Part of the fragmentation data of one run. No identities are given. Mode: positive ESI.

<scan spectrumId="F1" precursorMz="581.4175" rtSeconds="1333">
<mz_values>89.0601 133.0861 581.4179</mz_values>
<intensity_values>336 370 9999</intensity_values>
</scan>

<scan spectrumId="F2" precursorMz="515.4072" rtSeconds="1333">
<mz_values>124.0874 193.1202 194.1237 237.1102 238.1142 513.4276 515.4067</mz_values>
<intensity_values>207 9999 1113 3115 298 652 724</intensity_values>
</scan>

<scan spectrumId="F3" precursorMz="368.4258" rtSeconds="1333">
<mz_values>60.0807 368.4255</mz_values>
<intensity_values>298 9999</intensity_values>
</scan>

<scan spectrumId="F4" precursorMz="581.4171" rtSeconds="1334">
<mz_values>89.0598 271.1666 283.1761 581.4169</mz_values>
<intensity_values>405 325 278 9999</intensity_values>
</scan>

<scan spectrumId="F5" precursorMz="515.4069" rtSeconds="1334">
<mz_values>124.0869 193.1199 194.1230 237.1101 513.4277 515.4079</mz_values>
<intensity_values>316 9999 1071 2759 1126 580</intensity_values>
</scan>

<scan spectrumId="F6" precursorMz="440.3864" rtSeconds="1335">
<mz_values>438.4000 440.3869</mz_values>
<intensity_values>506 9999</intensity_values>
</scan>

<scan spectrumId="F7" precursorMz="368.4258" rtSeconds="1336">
<mz_values>366.3725 368.4254</mz_values>
<intensity_values>304 9999</intensity_values>
</scan>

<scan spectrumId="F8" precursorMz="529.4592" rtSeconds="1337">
<mz_values>275.1154 293.1264 294.1302 311.1370 527.4428 529.4579</mz_values>
<intensity_values>330 4130 492 803 2181 9999</intensity_values>
</scan>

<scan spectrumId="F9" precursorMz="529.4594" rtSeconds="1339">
<mz_values>275.1154 293.1260 294.1294 311.1371 527.4429 529.4584</mz_values>
<intensity_values>357 2539 326 498 922 9999</intensity_values>
</scan>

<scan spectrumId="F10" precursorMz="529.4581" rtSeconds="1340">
<mz_values>275.1150 293.1261 294.1291 311.1375 527.4424 529.4583</mz_values>
<intensity_values>571 3415 363 505 760 9999</intensity_values>
</scan>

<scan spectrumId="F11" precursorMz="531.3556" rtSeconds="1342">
<mz_values>153.0519 253.1339 275.1168 276.1192 293.1266 294.1300 295.1308 311.1372 312.1412 417.3715 463.3713 529.4218 529.4592 531.3561</mz_values>
<intensity_values>174 301 1301 205 9999 1892 169 1903 321 190 147 180 5346 5429</intensity_values>
</scan>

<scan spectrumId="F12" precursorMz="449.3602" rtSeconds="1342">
<mz_values>195.1357 447.3632 449.3602</mz_values>
<intensity_values>513 832 9999</intensity_values>
</scan>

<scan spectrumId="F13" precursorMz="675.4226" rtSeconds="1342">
<mz_values>607.4352 675.4224</mz_values>
<intensity_values>400 9999</intensity_values>
</scan>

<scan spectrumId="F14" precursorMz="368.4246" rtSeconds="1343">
<mz_values>368.4254</mz_values>
<intensity_values>9999</intensity_values>
</scan>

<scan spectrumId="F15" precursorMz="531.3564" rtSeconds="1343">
<mz_values>153.0529 253.1322 275.1154 276.1205 293.1267 294.1296 311.1371 312.1418 529.4589 531.3558</mz_values>
<intensity_values>146 188 1294 189 9999 1756 1550 271 4526 5522</intensity_values>
</scan>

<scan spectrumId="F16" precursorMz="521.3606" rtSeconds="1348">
<mz_values>391.2252 392.2283 417.2774 432.3002 433.3041 519.4384 519.4752</mz_values>
<intensity_values>6791 2252 662 9999 3269 922 467</intensity_values>
</scan>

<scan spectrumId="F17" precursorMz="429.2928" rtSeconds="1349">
<mz_values>90.9769 158.9645 165.0909 226.9524 323.2392 324.2458 325.2501 326.2494 393.3165 394.3202 395.3170 429.2928</mz_values>
<intensity_values>1074 1382 374 1662 203 4809 1350 203 9999 2269 350 403</intensity_values>
</scan>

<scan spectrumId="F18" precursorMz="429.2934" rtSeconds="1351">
<mz_values>69.0696 90.9769 158.9645 226.9522 323.2389 324.2460 325.2509 326.2521 393.3167 394.3198 395.3177 429.2946</mz_values>
<intensity_values>109 339 559 747 251 5278 1232 184 9999 2534 516 106</intensity_values>
</scan>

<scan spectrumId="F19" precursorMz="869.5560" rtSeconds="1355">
<mz_values>444.2294 445.2015 445.2374 459.2187 459.2542 460.2253 461.2310 473.2338 474.2383 487.2485 488.2529 531.2396 533.2542 591.2607 592.2665 593.2764 594.2790 869.5583</mz_values>
<intensity_values>864 807 1139 2242 922 2262 1369 1520 1089 4226 1582 928 1514 1567 787 4321 1571 9999</intensity_values>
</scan>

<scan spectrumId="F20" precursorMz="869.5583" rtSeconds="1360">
<mz_values>429.2067 444.2303 445.2373 459.2177 459.2533 460.2238 461.2306 472.2255 473.2335 474.2398 487.2490 488.2525 531.2385 532.2451 591.2603 592.2645 593.2744 869.5579</mz_values>
<intensity_values>539 781 1014 1304 969 937 668 680 1434 1017 4218 1629 1174 690 1376 773 1237 9999</intensity_values>
</scan>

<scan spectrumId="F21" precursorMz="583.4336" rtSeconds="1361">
<mz_values>583.4325 583.5010</mz_values>
<intensity_values>9999 464</intensity_values>
</scan>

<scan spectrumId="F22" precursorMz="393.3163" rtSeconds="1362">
<mz_values>323.2387 324.2460 325.2499 326.2450 393.3166</mz_values>
<intensity_values>420 9999 2580 475 6869</intensity_values>
</scan>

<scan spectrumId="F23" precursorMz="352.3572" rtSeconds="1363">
<mz_values>86.0964 352.3574</mz_values>
<intensity_values>812 9999</intensity_values>
</scan>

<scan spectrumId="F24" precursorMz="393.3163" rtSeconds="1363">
<mz_values>323.2383 324.2462 325.2507 326.2456 393.3166</mz_values>
<intensity_values>416 9999 2795 469 7426</intensity_values>
</scan>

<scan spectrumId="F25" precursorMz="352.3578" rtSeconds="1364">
<mz_values>86.0963 352.3574</mz_values>
<intensity_values>742 9999</intensity_values>
</scan>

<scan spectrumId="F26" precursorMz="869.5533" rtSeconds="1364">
<mz_values>429.2058 444.2294 445.2370 459.2173 459.2529 460.2220 472.2239 473.2326 474.2391 487.2478 488.2520 489.2271 531.2380 532.2432 591.2589 592.2623 593.2730 869.5563</mz_values>
<intensity_values>534 1121 1181 1334 1218 657 725 1736 1058 5039 1888 552 1195 884 1753 956 868 9999</intensity_values>
</scan>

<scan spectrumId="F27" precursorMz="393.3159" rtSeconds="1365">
<mz_values>323.2372 324.2451 325.2502 393.3153</mz_values>
<intensity_values>454 9999 2776 7328</intensity_values>
</scan>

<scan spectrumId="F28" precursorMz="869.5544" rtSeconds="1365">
<mz_values>430.2126 444.2291 445.2364 446.2421 459.2167 459.2533 460.2220 472.2249 473.2319 474.2384 487.2480 488.2512 531.2380 532.2435 591.2595 592.2634 593.2723 869.5559</mz_values>
<intensity_values>459 1058 1092 454 1035 973 719 601 1504 1127 5039 1649 1131 704 1909 917 635 9999</intensity_values>
</scan>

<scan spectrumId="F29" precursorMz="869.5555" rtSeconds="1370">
<mz_values>429.2074 444.2307 445.2375 446.2421 459.2175 459.2536 460.2229 472.2253 473.2330 474.2392 487.2490 488.2522 489.2284 531.2382 532.2437 591.2596 592.2629 869.5566</mz_values>
<intensity_values>703 1344 1363 582 1186 1445 735 810 1972 1346 6489 2488 579 1349 996 2140 732 9999</intensity_values>
</scan>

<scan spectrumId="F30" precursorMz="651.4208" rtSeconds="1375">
<mz_values>90.9770 583.4334 584.4365 585.4393 596.3835 597.3864 649.4471</mz_values>
<intensity_values>544 9999 4082 807 2961 651 359</intensity_values>
</scan>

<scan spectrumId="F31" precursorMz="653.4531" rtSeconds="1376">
<mz_values>90.9770 203.0684 541.3281 583.4323 584.4357 585.4398 596.3832 597.3862 598.3893 653.4534</mz_values>
<intensity_values>737 347 523 3923 2820 882 9999 5034 845 3881</intensity_values>
</scan>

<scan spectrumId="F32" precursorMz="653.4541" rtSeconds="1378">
<mz_values>541.3274 583.4331 584.4361 585.4478 596.3831 597.3867 598.3908 653.4527</mz_values>
<intensity_values>693 1623 662 809 9999 5082 898 4277</intensity_values>
</scan>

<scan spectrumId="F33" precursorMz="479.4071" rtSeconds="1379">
<mz_values>195.1360 196.1399 477.4267 479.4069</mz_values>
<intensity_values>9999 812 293 9853</intensity_values>
</scan>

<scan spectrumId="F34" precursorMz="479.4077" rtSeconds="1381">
<mz_values>195.1357 196.1392 223.1678 479.4064</mz_values>
<intensity_values>9999 1048 125 9955</intensity_values>
</scan>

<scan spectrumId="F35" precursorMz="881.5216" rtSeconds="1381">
<mz_values>431.1865 433.2379 445.2019 446.2086 447.2154 459.2182 460.2251 461.2314 462.2350 505.2224 533.2541 534.2579 592.2679 593.2753 594.2786 863.5106 864.5135 881.5199</mz_values>
<intensity_values>2658 3098 3352 3225 2247 4218 8090 6332 1843 3149 7323 2873 1716 7392 2842 8202 5649 9999</intensity_values>
</scan>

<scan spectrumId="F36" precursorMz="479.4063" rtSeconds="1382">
<mz_values>108.0810 195.1357 196.1392 479.4068</mz_values>
<intensity_values>413 9999 1105 8676</intensity_values>
</scan>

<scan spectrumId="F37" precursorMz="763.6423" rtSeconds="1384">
<mz_values>323.2378 324.2462 325.2505 393.3166 394.3200 395.3170</mz_values>
<intensity_values>119 1804 533 9999 2311 496</intensity_values>
</scan>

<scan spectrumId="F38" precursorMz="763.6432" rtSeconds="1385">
<mz_values>323.2382 324.2457 325.2506 393.3164 394.3196 395.3174</mz_values>
<intensity_values>156 1969 508 9999 2372 451</intensity_values>
</scan>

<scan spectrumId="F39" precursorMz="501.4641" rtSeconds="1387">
<mz_values>130.1591 499.4479 501.4637</mz_values>
<intensity_values>411 2235 9999</intensity_values>
</scan>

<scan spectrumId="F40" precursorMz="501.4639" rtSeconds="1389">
<mz_values>226.9513 499.4485 501.4640</mz_values>
<intensity_values>185 1377 9999</intensity_values>
</scan>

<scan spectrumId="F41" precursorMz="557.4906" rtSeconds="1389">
<mz_values>124.0872 275.1153 293.1267 294.1293 311.1379 555.4736 557.4903</mz_values>
<intensity_values>576 669 4587 419 674 962 9999</intensity_values>
</scan>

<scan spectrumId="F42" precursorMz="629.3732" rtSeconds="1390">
<mz_values>90.9777 559.4318 560.4376 561.4412 571.5059 627.4971 627.5309 627.6041 629.3724</mz_values>
<intensity_values>170 1577 847 203 189 179 578 629 9999</intensity_values>
</scan>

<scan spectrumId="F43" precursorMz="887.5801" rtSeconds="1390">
<mz_values>430.2150 444.2300 457.2382 475.2127 476.2187 488.2201 489.2270 503.2435 504.2468 531.2389 591.2600 592.2630 608.2626 609.2704 610.2738 869.5574 870.5609 887.5679</mz_values>
<intensity_values>915 979 927 1487 1212 996 905 3359 1263 954 9999 4001 964 4338 1593 1488 956 2455</intensity_values>
</scan>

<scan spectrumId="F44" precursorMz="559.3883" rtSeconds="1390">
<mz_values>124.0871 275.1156 293.1263 294.1288 311.1375 312.1399 557.4901 559.3859</mz_values>
<intensity_values>404 1083 9999 2024 1540 364 7519 7387</intensity_values>
</scan>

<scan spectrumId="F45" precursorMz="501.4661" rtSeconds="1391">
<mz_values>499.4481 501.4638</mz_values>
<intensity_values>2005 9999</intensity_values>
</scan>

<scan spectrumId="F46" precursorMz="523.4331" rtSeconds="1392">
<mz_values>267.1934 268.1968 521.4519 523.4335</mz_values>
<intensity_values>9999 1520 534 3545</intensity_values>
</scan>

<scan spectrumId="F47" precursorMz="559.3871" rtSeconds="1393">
<mz_values>124.0874 253.1345 275.1158 276.1191 293.1267 294.1298 311.1374 312.1384 557.4532 557.4900 559.3869</mz_values>
<intensity_values>337 222 1101 226 9999 2001 1525 271 181 2329 7060</intensity_values>
</scan>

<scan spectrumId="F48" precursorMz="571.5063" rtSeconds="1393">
<mz_values>569.4904 571.5056</mz_values>
<intensity_values>1124 9999</intensity_values>
</scan>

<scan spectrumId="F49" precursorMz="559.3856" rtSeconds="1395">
<mz_values>124.0876 253.1336 275.1150 293.1262 294.1297 311.1368 557.4897 559.3865</mz_values>
<intensity_values>324 328 1252 9999 1783 1849 3479 6874</intensity_values>
</scan>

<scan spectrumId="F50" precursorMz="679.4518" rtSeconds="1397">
<mz_values>90.9766 611.4636 612.4665 613.4694 677.4780</mz_values>
<intensity_values>628 9999 4101 1034 512</intensity_values>
</scan>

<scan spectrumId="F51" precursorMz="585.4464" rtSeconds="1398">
<mz_values>301.2141 529.3853 530.3886 585.4479</mz_values>
<intensity_values>243 1000 332 9999</intensity_values>
</scan>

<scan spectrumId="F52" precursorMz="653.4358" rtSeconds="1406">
<mz_values>90.9768 585.4476 586.4512 587.4536</mz_values>
<intensity_values>666 9999 3440 601</intensity_values>
</scan>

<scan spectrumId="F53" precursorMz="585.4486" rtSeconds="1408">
<mz_values>583.5047 585.4484</mz_values>
<intensity_values>722 9999</intensity_values>
</scan>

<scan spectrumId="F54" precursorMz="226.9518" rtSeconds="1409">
<mz_values>90.9768 162.9924 172.9884</mz_values>
<intensity_values>9999 1175 680</intensity_values>
</scan>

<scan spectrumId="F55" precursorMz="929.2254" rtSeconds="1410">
<mz_values>226.9523 929.2255</mz_values>
<intensity_values>397 9999</intensity_values>
</scan>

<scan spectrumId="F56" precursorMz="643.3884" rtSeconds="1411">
<mz_values>641.5477 641.5842 643.3881</mz_values>
<intensity_values>1141 417 9999</intensity_values>
</scan>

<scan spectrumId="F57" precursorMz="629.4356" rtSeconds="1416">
<mz_values>90.9765 561.4481 562.4517 563.4545 627.5306 627.6027</mz_values>
<intensity_values>2013 9999 3867 773 1614 801</intensity_values>
</scan>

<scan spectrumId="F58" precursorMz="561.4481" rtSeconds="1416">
<mz_values>559.5049 561.4482</mz_values>
<intensity_values>1643 9999</intensity_values>
</scan>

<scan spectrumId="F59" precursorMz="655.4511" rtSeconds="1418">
<mz_values>90.9766 587.4638 588.4671 589.4682 653.5445</mz_values>
<intensity_values>1278 9999 4394 741 601</intensity_values>
</scan>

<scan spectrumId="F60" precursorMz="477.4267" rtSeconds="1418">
<mz_values>475.4107 477.4278</mz_values>
<intensity_values>435 9999</intensity_values>
</scan>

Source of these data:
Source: Pseudo-nitzschia multistriata
Acquired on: Bruker Daltonics maXis series
Sample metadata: medium: artificial sea water; material: cell pellet endo-metabolites
Dataset: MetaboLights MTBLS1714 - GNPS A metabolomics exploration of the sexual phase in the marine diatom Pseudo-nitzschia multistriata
